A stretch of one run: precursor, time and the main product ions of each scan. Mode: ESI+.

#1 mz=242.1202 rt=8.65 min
[69.0897]=6 / [81.0045]=3 / [109.0888]=3 / [110.8809]=8
[112.0935]=3 / [124.0657]=4 / [126.8377]=2 / [142.1667]=10
[153.0841]=6 / [154.1793]=9 / [157.2045]=3 / [163.1267]=6
[168.1368]=14 / [169.1293]=17 / [171.1455]=7 / [178.0845]=2
[182.1959]=67 / [182.8932]=6 / [185.1530]=14 / [194.1683]=6
[196.1850]=14 / [197.2217]=3 / [199.8378]=40 / [200.8696]=8
[205.9969]=16 / [207.2129]=10 / [218.9730]=2 / [223.2471]=37
[224.2709]=100 / [225.2199]=57 / [233.1891]=3

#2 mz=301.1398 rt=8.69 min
[106.0643]=1 / [240.2321]=2 / [301.1432]=100

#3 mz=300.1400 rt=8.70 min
[81.0621]=11 / [88.0060]=4 / [98.0267]=3 / [112.9788]=6
[114.0193]=13 / [137.0578]=4 / [168.1576]=5 / [169.0374]=4
[174.7828]=4 / [185.9260]=6 / [190.1215]=6 / [200.0265]=19
[205.2292]=9 / [211.0664]=7 / [217.2741]=6 / [224.1411]=13
[226.1832]=3 / [227.2383]=10 / [228.1779]=4 / [240.0788]=19
[242.2659]=13 / [258.9109]=4 / [264.2757]=4 / [265.1585]=13
[280.9679]=4 / [282.3276]=100 / [283.3344]=86

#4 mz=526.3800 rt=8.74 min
[184.0515]=86 / [185.0462]=35 / [186.0556]=22 / [327.1756]=2
[506.3966]=4 / [507.4200]=20 / [508.3772]=100 / [509.3906]=7

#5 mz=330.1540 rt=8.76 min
[73.1056]=6 / [137.1267]=8 / [145.0505]=18 / [157.0097]=4
[165.1720]=6 / [181.0810]=4 / [182.8472]=4 / [185.9628]=27
[187.1166]=8 / [196.2017]=4 / [197.2087]=4 / [207.0807]=100
[215.2021]=3 / [222.2823]=4 / [233.0810]=3 / [239.1447]=6
[248.1347]=3 / [254.0430]=4 / [255.2119]=4 / [256.2320]=3
[258.1197]=13 / [268.1935]=41 / [269.2667]=16 / [270.2937]=6
[271.3164]=3 / [272.1589]=10 / [287.3301]=6 / [294.0850]=5
[295.1825]=6 / [299.1142]=4 / [300.3717]=3 / [302.2113]=5
[303.0122]=6 / [311.3358]=11 / [312.2677]=30 / [313.1702]=27

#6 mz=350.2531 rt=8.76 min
[115.0936]=13 / [117.0730]=3 / [133.1043]=9 / [135.0836]=5
[143.0887]=14 / [144.1203]=2 / [171.1199]=100 / [218.1571]=8
[350.2540]=10

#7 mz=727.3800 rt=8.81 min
[184.1329]=16 / [251.1728]=6 / [327.2051]=37 / [386.2101]=4
[389.9094]=9 / [407.2807]=5 / [423.1462]=8 / [431.2914]=6
[455.2368]=5 / [486.0505]=5 / [517.3850]=12 / [533.5978]=4
[543.4565]=5 / [547.4234]=8 / [597.4012]=9 / [607.4049]=7
[613.3887]=5 / [628.5579]=5 / [629.4095]=5 / [633.6179]=5
[638.2294]=4 / [639.3576]=7 / [641.2935]=17 / [642.2593]=34
[645.4750]=12 / [653.3950]=7 / [659.4733]=5 / [664.5392]=12
[666.1291]=9 / [667.4691]=24 / [668.3629]=18 / [669.4475]=100
[683.5912]=6 / [691.5137]=11 / [709.4272]=39 / [710.3341]=9

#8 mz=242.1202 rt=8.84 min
[124.1247]=3 / [127.8410]=7 / [154.0199]=2 / [165.9959]=3
[170.1604]=5 / [171.1725]=2 / [175.1721]=3 / [182.0447]=61
[183.1711]=7 / [186.0346]=3 / [197.1776]=6 / [199.1103]=3
[200.2208]=18 / [200.9249]=6 / [201.9472]=3 / [205.1393]=7
[207.1852]=13 / [224.2542]=100 / [225.1456]=32

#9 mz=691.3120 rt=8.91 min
[184.0043]=100 / [185.0392]=8 / [327.2577]=8 / [357.0972]=5
[386.3761]=3 / [413.2832]=8 / [485.3249]=4 / [546.4185]=4
[593.4727]=4 / [606.1337]=7 / [617.3445]=4 / [625.5209]=5
[627.7206]=5 / [631.5225]=7 / [632.4182]=8 / [633.3966]=3
[635.3478]=7 / [655.3958]=3 / [659.4210]=10 / [672.5114]=6
[673.5074]=15 / [674.3690]=16

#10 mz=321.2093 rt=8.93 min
[109.1017]=5 / [111.0276]=4 / [118.9836]=3 / [122.9622]=3
[137.1653]=3 / [147.0576]=3 / [148.9917]=6 / [151.0415]=4
[165.2000]=4 / [177.1494]=4 / [179.1471]=13 / [181.1636]=3
[183.1072]=11 / [190.9687]=6 / [195.1634]=16 / [204.9873]=8
[209.1236]=6 / [213.0792]=3 / [223.2361]=3 / [225.0054]=4
[231.1006]=5 / [233.1974]=8 / [238.9900]=4 / [245.1586]=8
[261.2693]=11 / [270.8403]=3 / [275.2430]=7 / [277.2986]=14
[278.1104]=3 / [279.0927]=13 / [285.2884]=13 / [286.1706]=4
[289.2219]=5 / [302.2843]=5 / [303.2358]=100 / [304.0192]=8

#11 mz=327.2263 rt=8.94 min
[123.0594]=31 / [125.0965]=22 / [133.0266]=56 / [137.0999]=15
[151.1548]=9 / [167.2133]=9 / [169.0150]=18 / [173.2126]=9
[177.1493]=21 / [179.1880]=11 / [181.1597]=21 / [183.1743]=8
[194.0382]=9 / [197.1424]=44 / [199.1844]=12 / [203.1122]=17
[207.2066]=11 / [209.0483]=17 / [210.1749]=9 / [220.9621]=8
[237.1259]=9 / [250.9703]=60 / [251.7704]=8 / [253.1478]=22
[267.1719]=49 / [271.1421]=19 / [281.2363]=29 / [283.1418]=10
[285.2046]=62 / [291.3218]=12 / [295.3235]=13 / [299.2603]=27
[308.2313]=21 / [309.2299]=100 / [310.2590]=18 / [318.8216]=8

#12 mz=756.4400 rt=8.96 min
[184.0742]=9 / [343.1069]=6 / [354.1002]=6 / [372.7948]=11
[474.2407]=9 / [489.3610]=8 / [543.8237]=6 / [565.1914]=9
[594.4564]=7 / [602.4030]=6 / [607.2938]=7 / [613.2886]=12
[625.5450]=13 / [635.2526]=20 / [636.4527]=8 / [642.0565]=6
[653.2922]=11 / [655.6297]=8 / [657.1282]=9 / [658.3043]=22
[661.5070]=38 / [662.4822]=22 / [669.1767]=100 / [671.4031]=49
[679.4979]=9 / [696.4479]=27 / [697.3189]=46 / [698.4197]=15
[699.2716]=10 / [712.3522]=9 / [713.4034]=73 / [720.3523]=19
[724.3905]=20 / [737.5812]=14 / [738.5294]=44 / [739.4687]=12

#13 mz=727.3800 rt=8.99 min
[184.1652]=12 / [266.0982]=12 / [295.1356]=9 / [327.1454]=73
[328.1970]=10 / [371.2112]=16 / [393.1808]=10 / [413.2798]=14
[437.1873]=9 / [448.4138]=10 / [483.3853]=17 / [547.3001]=29
[567.3373]=8 / [579.5469]=12 / [591.3787]=11 / [597.2862]=8
[604.1166]=9 / [623.3085]=9 / [631.5991]=10 / [637.1880]=8
[641.3772]=22 / [642.3013]=50 / [645.5187]=9 / [651.3870]=11
[659.5491]=21 / [664.3818]=17 / [667.4211]=58 / [668.5018]=26
[669.4092]=100 / [670.5571]=15 / [682.8744]=8 / [691.1824]=17
[692.3488]=9 / [697.4819]=8 / [709.3411]=62 / [710.4670]=25

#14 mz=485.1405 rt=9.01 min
[327.2245]=3 / [403.1691]=2 / [407.0172]=100 / [408.0387]=12
[426.2413]=2 / [453.0317]=3 / [467.2708]=7

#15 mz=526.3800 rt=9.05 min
[104.1068]=41 / [105.1101]=13 / [184.0733]=100 / [185.0769]=36
[186.0777]=24 / [343.3111]=3 / [507.3659]=2 / [508.3666]=12
[526.3768]=30

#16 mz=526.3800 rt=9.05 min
[184.0283]=27 / [185.0447]=10 / [186.0485]=7 / [506.4819]=5
[507.3821]=44 / [508.3464]=100

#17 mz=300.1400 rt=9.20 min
[77.0837]=4 / [123.1319]=8 / [128.0413]=2 / [133.0417]=2
[168.1252]=12 / [174.8911]=2 / [183.1177]=3 / [194.8665]=3
[204.9254]=9 / [212.0900]=14 / [215.0931]=3 / [216.1923]=2
[217.1290]=9 / [230.0773]=7 / [239.1180]=4 / [240.2069]=9
[243.2009]=6 / [246.0231]=10 / [259.0979]=5 / [264.2000]=3
[265.2983]=4 / [269.2072]=2 / [272.2719]=3 / [282.1979]=86
[283.1772]=100

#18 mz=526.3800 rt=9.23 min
[104.1068]=41 / [105.1101]=13 / [184.0732]=100 / [185.0769]=37
[186.0777]=28 / [508.3664]=13 / [526.3769]=34

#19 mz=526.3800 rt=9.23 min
[184.0178]=18 / [185.0406]=8 / [186.0228]=5 / [506.4067]=4
[507.5324]=11 / [508.3238]=100 / [509.2401]=3

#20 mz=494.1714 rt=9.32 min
[122.9440]=7 / [177.1095]=6 / [197.1103]=7 / [243.1287]=6
[254.2650]=8 / [266.1939]=10 / [281.0187]=12 / [295.1818]=9
[309.3029]=7 / [353.1651]=6 / [357.3257]=10 / [361.1339]=8
[362.2064]=6 / [373.2250]=8 / [377.3723]=11 / [393.8411]=10
[403.8589]=8 / [406.4245]=6 / [407.1620]=6 / [421.2963]=8
[426.2308]=6 / [433.3046]=10 / [434.4128]=14 / [436.2305]=34
[437.1584]=8 / [445.0883]=24 / [452.5090]=12 / [453.3330]=10
[459.1002]=15 / [462.1868]=11 / [464.0099]=7 / [475.4127]=43
[476.5226]=100 / [477.4321]=50 / [478.1176]=7 / [485.5910]=16

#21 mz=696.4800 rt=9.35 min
[309.2343]=10 / [526.2312]=3 / [611.2194]=26 / [612.2347]=2
[635.1123]=2 / [636.9142]=3 / [638.3430]=10 / [664.4081]=100
[678.3899]=5 / [679.4078]=20

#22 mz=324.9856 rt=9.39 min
[81.0964]=4 / [86.0236]=12 / [93.0329]=4 / [113.0374]=5
[114.0684]=5 / [122.9545]=10 / [139.1092]=4 / [165.0926]=3
[167.1425]=6 / [171.1466]=6 / [177.1682]=7 / [179.0530]=4
[181.2007]=8 / [200.2179]=10 / [210.7945]=7 / [228.2231]=13
[229.1544]=6 / [239.2704]=11 / [241.2032]=4 / [247.2789]=16
[251.1838]=14 / [253.3085]=7 / [255.0107]=10 / [261.2735]=6
[264.9601]=21 / [266.9088]=28 / [275.2811]=7 / [279.3216]=11
[283.2387]=30 / [288.2388]=17 / [289.2594]=10 / [291.3166]=12
[293.2050]=10 / [306.2208]=58 / [307.2781]=100 / [308.3536]=8

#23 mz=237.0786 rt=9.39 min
[105.0647]=19 / [107.0186]=7 / [109.1354]=3 / [114.1450]=2
[117.1561]=5 / [121.0023]=3 / [123.1397]=8 / [124.9211]=5
[141.1319]=8 / [152.9524]=5 / [155.1051]=4 / [159.1391]=9
[163.2088]=10 / [169.0049]=4 / [171.1786]=4 / [172.1408]=4
[173.1808]=18 / [175.1562]=3 / [179.0465]=15 / [181.1498]=11
[190.0643]=5 / [191.0799]=14 / [195.1127]=13 / [201.0993]=5
[205.0699]=4 / [217.8951]=23 / [219.0789]=100 / [220.1135]=2

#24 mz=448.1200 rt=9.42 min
[112.8547]=3 / [147.0660]=6 / [149.0449]=27 / [150.0439]=13
[151.0417]=13 / [167.0574]=4 / [181.8856]=2 / [225.0447]=6
[226.0437]=5 / [227.0394]=6 / [228.0438]=3 / [318.8565]=8
[326.9862]=3 / [327.9842]=9 / [340.9972]=8 / [342.0171]=21
[343.0156]=43 / [344.0155]=100 / [358.8980]=12 / [359.0280]=4
[360.0291]=14 / [361.0261]=35 / [362.0262]=78 / [370.1888]=4
[407.7881]=23 / [408.7833]=3 / [417.7096]=4 / [417.7829]=13
[432.0873]=6

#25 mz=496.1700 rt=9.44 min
[183.9973]=28 / [283.2003]=3 / [341.2350]=7 / [370.3232]=3
[379.4384]=4 / [392.1794]=2 / [395.3710]=2 / [428.2062]=3
[436.0290]=5 / [437.1387]=2 / [440.1538]=2 / [447.1875]=3
[468.7357]=4 / [477.2643]=4 / [478.3306]=100 / [479.4564]=29

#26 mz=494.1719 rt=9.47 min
[135.0004]=5 / [157.0810]=6 / [267.0164]=6 / [283.3561]=5
[284.1391]=7 / [304.3254]=13 / [309.0757]=8 / [325.1800]=13
[358.0766]=15 / [364.0679]=9 / [365.0154]=6 / [369.4377]=5
[371.3401]=5 / [394.1754]=5 / [408.9023]=12 / [413.2338]=8
[419.4027]=6 / [433.5035]=5 / [434.4381]=8 / [435.3060]=11
[437.3861]=6 / [443.4263]=5 / [445.1877]=13 / [447.7281]=5
[448.3568]=6 / [449.2654]=6 / [450.1326]=5 / [453.0125]=5
[457.9287]=6 / [459.3427]=11 / [467.1440]=6 / [475.2556]=72
[476.3356]=100 / [477.2956]=41 / [485.3661]=16 / [485.9881]=16

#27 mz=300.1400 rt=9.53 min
[106.0809]=2 / [158.8921]=9 / [164.8482]=5 / [168.0757]=37
[171.0200]=3 / [177.0284]=8 / [180.2158]=13 / [208.1936]=5
[209.0127]=13 / [212.1100]=13 / [219.7580]=5 / [222.1430]=3
[225.2712]=6 / [239.2240]=6 / [240.1424]=18 / [241.0424]=4
[242.1956]=3 / [253.1813]=28 / [254.2036]=32 / [258.1618]=26
[263.9561]=6 / [264.9579]=6 / [267.0933]=11 / [272.3167]=31
[273.2991]=7 / [282.2304]=98 / [283.1330]=100 / [286.2668]=2

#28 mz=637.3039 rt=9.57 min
[307.0242]=4 / [336.9538]=26 / [363.1858]=4 / [393.0195]=74
[413.0139]=9 / [449.0760]=7 / [469.0606]=18 / [525.2036]=27
[581.1978]=100 / [619.3666]=4

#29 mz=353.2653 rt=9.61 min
[97.1250]=12 / [109.0709]=38 / [123.0726]=18 / [125.0675]=8
[137.0418]=18 / [150.9789]=36 / [165.1718]=10 / [171.1012]=10
[172.0977]=8 / [173.0684]=10 / [179.0910]=9 / [191.1086]=7
[193.0667]=31 / [197.0605]=9 / [209.1063]=8 / [218.1438]=10
[219.1471]=10 / [220.1185]=9 / [221.0330]=6 / [225.1535]=8
[230.0912]=100 / [233.1169]=16 / [247.0895]=9 / [253.0911]=7
[265.0635]=12 / [275.2366]=9 / [279.2666]=8 / [291.1894]=12
[293.2530]=18 / [295.1732]=15 / [307.2708]=7 / [309.2427]=17
[311.1441]=8 / [317.1968]=35 / [335.2647]=89 / [336.2752]=7

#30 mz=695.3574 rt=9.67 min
[183.9419]=21 / [193.1266]=14 / [299.2189]=18 / [383.2240]=13
[397.2642]=21 / [453.1090]=40 / [457.2430]=40 / [461.4472]=16
[471.2385]=19 / [477.2132]=20 / [505.2854]=12 / [522.3497]=14
[525.3282]=12 / [546.3124]=31 / [554.0562]=18 / [559.2219]=43
[565.1981]=17 / [575.3965]=13 / [581.4047]=14 / [609.6143]=12
[610.3663]=27 / [611.2843]=19 / [621.4380]=19 / [631.5805]=12
[635.4607]=25 / [636.5197]=31 / [637.4628]=73 / [647.5643]=12
[653.9800]=12 / [659.3531]=18 / [668.3148]=11 / [676.7522]=35
[677.5859]=91 / [678.5841]=34 / [687.5421]=13 / [695.3615]=100

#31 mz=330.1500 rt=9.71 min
[73.0818]=2 / [98.1020]=6 / [124.0847]=3 / [138.0973]=3
[145.0793]=6 / [155.1874]=2 / [165.0587]=6 / [169.1259]=2
[183.0432]=2 / [186.1027]=28 / [187.1062]=4 / [187.9251]=3
[200.1112]=2 / [202.1774]=3 / [207.0645]=100 / [209.0766]=3
[211.0807]=5 / [234.2599]=4 / [253.2117]=7 / [254.0715]=4
[255.1501]=6 / [258.2791]=5 / [259.1355]=3 / [267.1931]=3
[268.2596]=34 / [269.2545]=9 / [270.0371]=7 / [271.1311]=7
[272.3047]=8 / [273.1195]=2 / [284.1392]=3 / [289.0864]=4
[295.2726]=19 / [311.2177]=2 / [312.2100]=8 / [313.2021]=18

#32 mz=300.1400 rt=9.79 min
[74.1093]=3 / [85.9928]=5 / [106.0754]=7 / [107.0921]=4
[109.0976]=4 / [138.0945]=5 / [139.0349]=9 / [147.0289]=8
[167.2039]=6 / [167.9842]=19 / [169.1121]=3 / [188.1609]=10
[192.2068]=8 / [198.0515]=17 / [200.0356]=10 / [204.2205]=6
[210.1664]=5 / [219.1689]=5 / [226.2731]=2 / [228.0940]=10
[236.1632]=3 / [240.1520]=40 / [240.9282]=12 / [242.8333]=5
[245.1189]=4 / [254.1639]=28 / [258.1760]=22 / [259.0165]=16
[263.3152]=3 / [264.2196]=3 / [264.8808]=4 / [265.7505]=4
[282.2134]=99 / [283.1866]=100 / [293.8420]=8

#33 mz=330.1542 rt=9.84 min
[95.0788]=2 / [123.0952]=3 / [136.9072]=2 / [144.9905]=6
[146.0807]=2 / [154.0492]=3 / [169.0946]=3 / [185.9912]=28
[187.0782]=10 / [188.1175]=3 / [191.2144]=2 / [197.1224]=3
[207.1093]=100 / [235.2225]=3 / [240.0991]=3 / [247.2581]=4
[249.1259]=4 / [254.1252]=3 / [255.2073]=2 / [256.2466]=3
[258.2108]=8 / [268.2533]=26 / [269.2752]=7 / [270.0907]=6
[271.1721]=4 / [272.3057]=8 / [279.2671]=2 / [284.2045]=2
[285.1347]=3 / [286.0764]=3 / [287.0370]=3 / [295.1393]=7
[311.1877]=5 / [312.2914]=12 / [313.1935]=26

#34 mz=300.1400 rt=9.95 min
[98.0642]=21 / [99.0911]=4 / [113.1055]=5 / [128.1255]=5
[132.0500]=18 / [153.1512]=4 / [159.0874]=16 / [166.1425]=11
[168.0040]=21 / [191.1986]=17 / [198.1499]=9 / [200.1164]=7
[210.2106]=9 / [214.8608]=8 / [223.2203]=3 / [226.2023]=6
[227.0880]=3 / [238.2404]=16 / [239.2867]=3 / [240.1903]=13
[241.1215]=12 / [242.2078]=28 / [254.2579]=11 / [269.2774]=9
[272.2593]=11 / [282.1694]=69 / [283.2517]=100

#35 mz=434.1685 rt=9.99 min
[237.0237]=33 / [385.0242]=100 / [416.9332]=20

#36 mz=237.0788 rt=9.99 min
[95.1293]=4 / [104.0533]=100 / [113.0880]=4 / [121.1027]=9
[123.0085]=3 / [125.1464]=18 / [137.1459]=9 / [147.1017]=5
[158.9839]=31 / [161.1729]=32 / [172.2002]=22 / [177.0261]=15
[179.1177]=35 / [193.0274]=14 / [195.1073]=8 / [195.9011]=3
[202.1196]=3 / [206.1060]=3 / [209.8564]=54 / [218.2298]=16
[219.1656]=79 / [220.1285]=5 / [233.2545]=7

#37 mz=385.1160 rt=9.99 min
[147.0656]=2 / [149.0448]=11 / [163.0604]=100 / [181.0710]=21
[237.0793]=5 / [281.0511]=25 / [297.0458]=5 / [299.0616]=18
[385.1168]=4

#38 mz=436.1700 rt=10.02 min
[163.0605]=17 / [164.0602]=3 / [165.0568]=7 / [237.0794]=91
[238.0800]=27 / [239.0759]=100 / [283.0468]=3 / [387.1159]=4

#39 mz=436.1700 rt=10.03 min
[237.0303]=12 / [238.0625]=5 / [239.0273]=17 / [386.2756]=7
[387.0658]=100 / [418.9189]=20

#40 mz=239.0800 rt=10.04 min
[88.9678]=11 / [109.0646]=5 / [115.0713]=13 / [117.0434]=7
[123.1549]=4 / [133.0657]=32 / [139.0660]=16 / [142.9790]=7
[147.0336]=9 / [151.1055]=8 / [169.1396]=4 / [170.8750]=3
[179.2284]=17 / [181.1482]=37 / [195.1337]=5 / [197.1047]=33
[203.2289]=18 / [206.2221]=8 / [211.1496]=10 / [211.9405]=32
[220.9718]=100

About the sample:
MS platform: LTQ Velos ETD
Run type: pooled QC
Method: LC-MS/MS lipidomics, positive mode
Project: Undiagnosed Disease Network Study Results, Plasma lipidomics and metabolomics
